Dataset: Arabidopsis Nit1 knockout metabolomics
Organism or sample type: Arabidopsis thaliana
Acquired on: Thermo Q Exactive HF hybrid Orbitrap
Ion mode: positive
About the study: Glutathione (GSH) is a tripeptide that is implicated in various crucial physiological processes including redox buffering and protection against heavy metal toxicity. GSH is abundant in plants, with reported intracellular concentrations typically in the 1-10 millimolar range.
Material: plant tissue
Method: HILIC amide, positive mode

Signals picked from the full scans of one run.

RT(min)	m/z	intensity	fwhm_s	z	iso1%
2.60	176.147	1.5e6	2	-	-
2.60	366.213	1.1e6	8	-	-
2.65	147.095	1.9e6	2	-	-
2.65	123.092	1.6e6	3	-	-
2.65	266.160	1.6e6	7	1	13
2.66	170.081	6.0e6	3	1	9
2.66	223.133	5.9e6	10	1	12
2.66	130.050	4.8e6	13	-	-
2.66	116.071	4.1e6	4	-	-
2.66	88.076	3.0e6	13	-	-
2.66	280.103	2.5e6	11	-	-
2.66	262.071	2.3e6	5	1	15
2.66	288.145	1.7e6	5	1	14
2.66	419.211	1.7e6	7	-	-
2.66	188.092	1.5e6	10	-	-
2.66	186.076	1.4e6	7	-	-
2.66	221.118	1.2e6	6	1	15
2.66	319.150	1.2e6	4	1	18
2.66	385.186	1.2e6	5	1	24
2.66	135.092	1.7e6	4	-	-
2.69	369.118	1.0e7	5	1	19
2.69	418.208	9.3e6	6	-	-
2.69	144.982	6.2e6	26	-	-
2.69	103.058	3.7e6	6	-	-
2.69	81.034	3.6e6	4	-	-
2.69	181.086	1.9e6	3	-	-
2.69	364.088	1.9e6	5	1	18
2.69	202.108	1.8e6	5	-	-
2.69	188.119	1.7e6	2	-	-
2.69	163.076	1.6e6	3	-	-
2.69	239.128	1.5e6	3	-	-
2.69	146.081	1.4e6	8	-	-
2.69	152.107	1.4e6	2	-	-
2.70	409.111	6.0e6	12	-	-
2.70	352.151	4.9e6	6	1	18
2.70	780.554	2.2e6	20	-	-
2.70	782.570	1.8e6	11	1	58
2.70	296.171	1.2e6	5	-	-
2.71	80.134	3.4e6	3	-	-
2.72	88.076	3.0e6	3	-	-
2.72	132.066	2.4e6	5	-	-
2.72	114.055	2.3e6	5	-	-
2.72	795.233	2.0e6	11	1	43
2.73	88.112	4.1e6	2	1	4
2.73	432.187	3.4e6	11	-	-
2.73	457.234	1.7e6	2	1	32
2.74	100.076	7.2e6	4	-	-
2.74	425.085	4.6e6	11	1	20
2.75	175.039	8.4e6	8	1	10
2.75	386.121	7.0e6	11	-	-
2.75	147.044	5.3e6	8	1	9
2.75	119.049	2.9e6	4	1	6
2.75	91.054	2.8e6	12	1	14
2.75	192.042	1.4e6	9	-	-
2.75	97.029	1.2e6	9	-	-
2.76	124.087	1.3e6	16	-	-
2.77	118.123	2.4e6	4	-	-
2.77	114.128	1.2e6	3	-	-
2.78	111.092	2.6e6	6	-	-
2.78	100.076	7.1e6	10	-	-
2.78	225.066	3.0e6	9	-	-
2.78	790.277	1.5e6	7	-	-
2.79	132.138	5.0e6	3	1	9
2.79	310.150	3.1e6	18	1	13
2.79	204.113	2.4e6	3	-	-
2.79	225.093	1.6e6	8	-	-
2.79	109.076	1.6e6	3	-	-
2.80	291.236	1.0e7	3	1	17
2.80	209.129	1.3e6	3	1	10
2.81	161.111	2.3e6	2	-	-
2.82	265.108	2.4e6	8	1	15
2.82	207.056	1.6e6	10	-	-
2.82	232.120	1.1e6	39	-	-
2.83	568.240	2.0e6	7	1	29
2.83	95.086	1.8e6	2	-	-
2.84	142.098	2.2e6	3	-	-
2.85	135.117	4.5e6	3	-	-
2.85	205.086	1.7e6	8	-	-
2.85	406.244	6.9e6	8	1	19
2.85	191.143	5.6e6	8	1	15
2.85	81.034	3.6e6	3	-	-
2.85	538.229	3.0e6	7	-	-
2.85	181.086	2.6e6	5	1	14
2.85	227.164	2.4e6	10	-	-
2.85	371.207	2.3e6	6	1	20
2.85	282.155	1.2e6	12	-	-
2.85	401.160	1.2e6	8	1	28
2.86	192.051	3.5e6	12	1	6
2.86	758.570	1.9e6	16	-	-
2.86	356.171	1.9e6	7	1	18
2.86	199.097	1.5e6	5	-	-
2.86	163.076	1.3e6	6	-	-
2.86	298.186	1.2e6	5	-	-
2.87	130.123	3.7e6	3	1	9
2.87	219.113	2.0e6	2	-	-
2.90	163.112	9.5e6	6	-	-
2.90	161.133	9.4e6	6	-	-
2.90	189.128	9.0e6	6	-	-
2.90	123.081	5.2e6	3	1	9
2.90	119.086	4.7e6	3	1	10
2.90	179.143	3.9e6	7	1	12
2.90	200.092	3.5e6	4	1	14
2.90	113.060	3.4e6	7	-	-
2.90	409.184	3.1e6	6	1	24
2.90	432.260	3.0e6	7	1	25
2.90	165.128	2.7e6	9	-	-
2.90	425.158	2.5e6	6	1	19
2.90	756.555	2.4e6	12	1	51
2.90	107.086	1.9e6	6	1	12
2.90	121.101	1.8e6	6	-	-
2.90	147.117	1.7e6	7	-	-
2.90	195.066	1.6e6	6	-	-
2.90	182.081	1.4e6	4	-	-
2.90	105.070	1.3e6	7	-	-
2.90	339.108	1.2e6	7	1	12
2.90	194.118	2.0e6	2	-	-
2.90	778.539	1.6e6	14	1	53
2.90	221.048	1.4e6	6	-	-
2.90	93.070	1.1e6	8	-	-
2.91	130.086	1.0e7	2	1	6
2.92	81.034	6.3e6	5	1	6
2.92	118.123	2.1e6	3	-	-
2.92	190.108	1.7e6	6	1	15
2.92	190.131	1.5e6	6	-	-
2.92	369.191	1.4e6	7	-	-
2.92	162.136	1.2e6	6	-	-
2.92	164.115	1.1e6	6	-	-
2.93	151.076	1.9e6	8	-	-
2.94	476.229	1.4e6	3	1	22
2.95	100.076	7.2e6	15	-	-
2.97	95.086	1.0e7	2	-	-
2.97	346.077	1.4e6	9	1	19
2.97	185.118	1.2e6	7	1	7
2.97	113.035	2.3e6	9	-	-
2.97	129.102	2.0e6	21	-	-
2.97	296.171	1.9e6	7	-	-
2.97	381.115	1.6e6	9	1	17
2.97	99.081	1.4e6	5	-	-
2.97	143.082	1.2e6	6	-	-
2.98	95.061	4.6e6	3	-	-
2.99	135.117	4.9e6	2	-	-
3.00	204.114	7.0e6	2	1	13
3.00	328.197	3.8e6	4	1	13
3.00	563.297	1.5e6	2	1	27
3.00	124.087	2.0e6	12	-	-
3.00	284.113	1.2e6	5	-	-
3.01	158.027	4.7e6	8	-	-
3.02	141.041	2.5e6	3	-	-
3.02	192.069	2.2e6	4	1	8
3.02	97.076	1.9e6	3	-	-
3.03	180.102	5.4e6	2	-	-
3.03	369.119	4.0e6	6	1	20
3.03	241.144	3.3e6	5	-	-
3.03	128.107	2.5e6	2	-	-
3.03	175.148	2.0e6	5	-	-
3.03	193.159	1.8e6	5	-	-
3.03	191.122	1.7e6	2	-	-
3.03	197.118	1.7e6	6	1	10
3.03	163.076	1.2e6	2	-	-
3.03	148.114	1.3e6	2	-	-
3.05	103.221	1.4e6	4	-	-
3.06	416.433	6.8e6	5	-	-
3.06	103.817	2.8e6	5	-	-
3.06	271.199	1.4e6	3	-	-
3.06	103.815	7.4e6	3	-	-
3.06	104.400	7.2e6	3	-	-
3.06	102.821	6.4e6	4	-	-
3.06	105.417	6.2e6	5	-	-
3.06	279.259	4.9e6	2	-	-
3.06	67.549	3.6e6	2	-	-
3.06	602.394	2.7e6	2	-	-
3.06	436.298	2.6e6	2	-	-
3.06	67.550	2.5e6	2	-	-
3.07	108.132	1.6e6	5	-	-
3.08	104.115	5.4e6	6	-	-
3.08	104.099	5.1e6	4	-	-
3.13	103.058	8.3e6	3	-	-
3.13	286.274	7.6e6	2	1	18
3.13	369.119	4.7e6	6	1	20
3.13	163.076	1.5e6	5	-	-
3.13	120.084	1.5e6	3	-	-
3.13	268.264	1.4e6	2	-	-
3.13	193.086	1.2e6	4	-	-
3.14	104.128	2.6e6	3	-	-
3.14	124.087	1.2e6	4	-	-
3.15	86.097	5.1e6	3	-	-
3.15	85.029	5.0e6	2	1	7
3.15	88.076	3.2e6	15	-	-
3.15	130.065	1.7e6	4	-	-
3.15	208.137	1.5e6	2	-	-
3.15	144.113	1.3e6	3	-	-
3.16	310.150	2.9e6	5	-	-
3.16	242.087	2.5e6	12	-	-
3.16	224.077	2.3e6	9	-	-
3.16	373.129	2.1e6	9	1	25
3.16	296.171	1.8e6	9	-	-
3.16	756.555	1.6e6	8	-	-
3.16	192.087	1.3e6	9	-	-
3.16	426.176	1.3e6	8	-	-
3.16	758.570	1.2e6	6	-	-
3.16	180.087	3.2e6	9	-	-
3.17	99.092	2.5e6	3	-	-
3.18	302.124	1.4e6	7	1	21
3.19	100.076	8.7e6	3	-	-
3.19	163.060	2.6e6	11	-	-
3.19	97.029	2.4e6	6	-	-
3.19	127.039	2.4e6	9	1	11
3.19	119.053	2.1e6	4	-	-
3.20	175.060	8.0e6	6	1	7
3.20	85.029	4.8e6	6	-	-
3.20	210.098	2.8e6	5	-	-
3.20	223.133	1.9e6	9	1	18
3.20	99.081	1.6e6	8	-	-
3.20	174.103	5.0e6	3	1	8
3.20	114.103	1.2e6	2	-	-
3.21	88.076	3.4e6	35	1	4
3.21	83.086	1.1e6	2	-	-
3.22	366.213	1.4e6	6	1	9
3.22	354.068	8.6e6	6	1	13
3.22	130.050	8.3e6	10	-	-
3.22	508.218	1.4e6	8	1	33
3.22	389.218	1.2e6	6	1	29
3.23	204.087	3.2e6	6	1	6
3.23	95.086	2.2e6	8	-	-
3.23	172.061	1.2e6	7	-	-
3.24	100.076	9.8e6	4	-	-
3.24	223.118	6.2e6	12	1	12
3.24	227.164	5.3e6	8	1	14
3.24	145.050	4.5e6	12	1	10
3.24	97.029	2.7e6	6	-	-
3.24	83.061	2.2e6	4	-	-
3.24	165.077	1.5e6	9	-	-
3.24	191.143	5.1e6	9	1	17
3.24	119.053	2.7e6	4	1	4
3.26	69.045	1.5e6	4	-	-
3.29	100.076	8.5e6	3	-	-
3.29	184.097	6.0e6	4	1	10
3.29	305.150	4.4e6	8	-	-
3.29	90.055	2.8e6	4	-	-
3.29	200.092	2.0e6	7	-	-
3.29	371.207	1.8e6	12	-	-
3.29	105.037	1.5e6	2	-	-
3.29	219.225	1.4e6	5	-	-
3.29	87.044	1.4e6	4	-	-
3.29	221.017	1.3e6	4	-	-
3.29	113.060	1.2e6	3	-	-
3.29	92.037	1.1e6	2	-	-
3.30	129.102	6.3e6	4	1	5
3.30	221.116	4.4e6	4	-	-
3.30	418.208	2.5e6	8	1	25
3.30	98.024	1.9e6	2	-	-
3.30	246.115	1.4e6	3	-	-
3.30	213.135	1.3e6	2	-	-
3.30	176.038	1.2e6	12	-	-
3.31	224.160	1.4e6	2	-	-
3.31	216.185	1.3e6	3	-	-
3.32	85.076	3.8e6	2	-	-
3.33	387.129	7.4e6	9	-	-
3.33	425.085	5.8e6	8	1	20
3.33	409.111	5.2e6	8	-	-
3.33	409.184	2.5e6	8	1	30
3.33	147.117	2.1e6	11	-	-
3.33	225.066	1.8e6	7	-	-
3.33	190.131	1.6e6	20	-	-
3.33	194.122	1.2e6	3	-	-
3.33	98.024	1.2e6	4	-	-
3.33	364.088	1.2e6	8	-	-
3.33	100.076	7.8e6	10	-	-
3.35	139.076	4.8e6	6	1	9
3.35	123.117	2.4e6	8	-	-
3.35	147.044	2.2e6	11	-	-
3.35	157.086	1.9e6	5	-	-
3.35	127.039	1.6e6	5	-	-
3.35	175.097	1.4e6	4	-	-
3.35	86.060	1.4e6	6	-	-
3.36	405.232	6.8e6	11	-	-
3.36	353.192	2.2e6	6	-	-
3.37	133.032	7.3e6	3	-	-
3.37	175.039	3.7e6	9	1	11
3.37	97.065	1.3e6	6	-	-
3.37	174.076	3.3e6	14	1	6
3.37	150.059	2.8e6	8	-	-
3.37	174.113	2.1e6	6	-	-
3.37	119.049	1.2e6	8	-	-
3.39	91.054	2.3e6	7	-	-
3.39	135.117	5.3e6	5	-	-
3.39	386.121	5.2e6	8	-	-
3.39	118.065	4.3e6	6	-	-
3.39	432.187	2.4e6	10	1	25
3.39	139.058	1.8e6	7	-	-
3.39	181.086	1.4e6	8	-	-
3.39	795.232	1.3e6	8	1	43
3.40	378.176	9.4e6	7	1	18
3.40	192.077	5.3e6	4	-	-
3.40	104.071	2.1e6	3	-	-
3.40	199.097	1.8e6	7	-	-
3.40	388.132	1.3e6	8	1	11
3.41	282.155	2.4e6	7	1	16
3.41	95.086	6.7e6	5	-	-
3.44	95.086	9.3e6	2	1	8
3.44	135.117	7.9e6	4	1	11
3.44	149.096	6.6e6	8	1	11
3.44	161.133	6.0e6	6	1	11
3.44	163.112	6.0e6	7	1	12
3.44	445.255	5.7e6	10	1	23
3.44	328.197	4.4e6	8	-	-
3.44	144.045	3.3e6	5	-	-
3.44	123.081	3.0e6	8	1	10
3.44	120.045	2.9e6	7	-	-
3.44	119.086	2.8e6	8	-	-
3.44	432.260	2.7e6	10	-	-
3.44	209.118	2.6e6	5	1	13
3.44	192.066	2.6e6	8	-	-
3.44	425.158	2.5e6	13	-	-
3.44	179.143	2.5e6	7	-	-
3.44	165.128	1.9e6	5	-	-
3.44	324.108	1.7e6	6	-	-
3.44	372.129	1.5e6	6	-	-
3.44	121.101	1.3e6	7	-	-
3.44	107.086	1.1e6	8	-	-
3.44	118.065	5.7e6	6	1	9
3.44	113.060	2.2e6	7	-	-
3.44	186.076	1.3e6	6	-	-
3.45	163.043	2.7e6	6	-	-
3.46	216.086	5.7e6	20	-	-
3.46	141.001	2.1e6	19	-	-
3.46	232.120	1.3e6	52	-	-
3.48	156.113	3.3e6	5	-	-
3.48	105.070	1.3e6	14	-	-
3.48	373.129	1.2e6	11	-	-
3.50	118.065	3.8e6	2	-	-
3.50	241.144	2.0e6	11	1	15
3.50	175.148	1.1e6	9	1	11
3.52	249.171	1.1e6	3	1	16
3.54	282.061	1.4e6	6	-	-
3.56	151.076	2.5e6	3	-	-
3.56	232.028	3.4e6	5	-	-
3.57	268.140	4.4e6	15	1	11
3.57	220.082	3.9e6	8	1	9
3.57	598.250	3.2e6	8	1	30
3.57	111.044	1.3e6	19	-	-
3.58	156.113	6.5e6	5	-	-
3.58	302.124	1.5e6	9	-	-
3.58	223.060	1.2e6	8	-	-
3.59	240.087	3.1e6	6	1	12
3.59	160.048	3.1e6	6	-	-
3.59	187.039	1.6e6	6	-	-
3.63	151.076	9.9e6	4	1	9
3.63	200.092	3.8e6	8	1	9
3.63	154.050	2.8e6	13	1	8
3.63	111.055	2.0e6	24	-	-
3.63	227.103	1.8e6	8	-	-
3.63	92.037	1.3e6	3	-	-
3.63	193.086	1.3e6	9	1	14
3.64	406.208	6.2e6	33	-	-
3.64	109.065	5.9e6	6	1	9
3.64	420.223	2.5e6	8	1	22
3.64	425.158	2.0e6	8	1	27
3.64	427.173	1.3e6	8	1	23
3.65	291.182	2.1e6	3	1	19
3.66	100.076	6.6e6	3	-	-
3.66	104.107	3.6e6	5	-	-
3.67	90.055	1.1e6	3	-	-
3.69	151.076	6.0e6	4	-	-
3.69	333.118	4.0e6	13	-	-
3.69	174.076	3.0e6	8	-	-
3.69	210.157	2.6e6	8	-	-
3.69	134.081	1.3e6	4	-	-
3.70	212.103	2.5e6	8	1	10
3.70	139.039	2.5e6	8	1	9
3.70	194.053	2.4e6	8	-	-
3.70	170.058	2.1e6	8	-	-
3.71	114.055	2.5e6	5	-	-
3.71	362.181	1.2e6	5	-	-
3.73	160.061	4.3e6	10	1	7
3.73	176.092	3.1e6	6	1	6
3.73	369.119	3.1e6	13	1	17
3.73	318.301	2.2e6	3	1	23
3.73	97.029	1.9e6	10	-	-
3.73	109.101	1.6e6	14	-	-
3.73	158.081	1.5e6	8	-	-
3.73	127.039	1.4e6	14	-	-
3.73	111.092	1.3e6	6	-	-
3.73	348.166	1.2e6	10	1	19
3.73	407.211	1.2e6	33	-	-
3.74	291.182	1.1e6	3	-	-
3.79	298.056	4.3e6	5	1	17
3.79	280.046	3.4e6	4	-	-
3.79	139.039	1.7e6	5	-	-
3.79	131.053	1.3e6	22	-	-
3.80	84.045	2.0e6	19	-	-
3.81	184.061	3.8e6	4	1	9
3.81	320.134	3.5e6	4	1	13
3.81	133.065	2.9e6	5	1	10
3.81	120.045	2.5e6	10	-	-
3.81	139.915	2.5e6	9	-	-
3.81	369.191	2.3e6	7	1	19
3.81	141.055	2.0e6	5	-	-
3.81	431.239	1.2e6	5	1	28
3.81	140.047	1.2e6	3	-	-
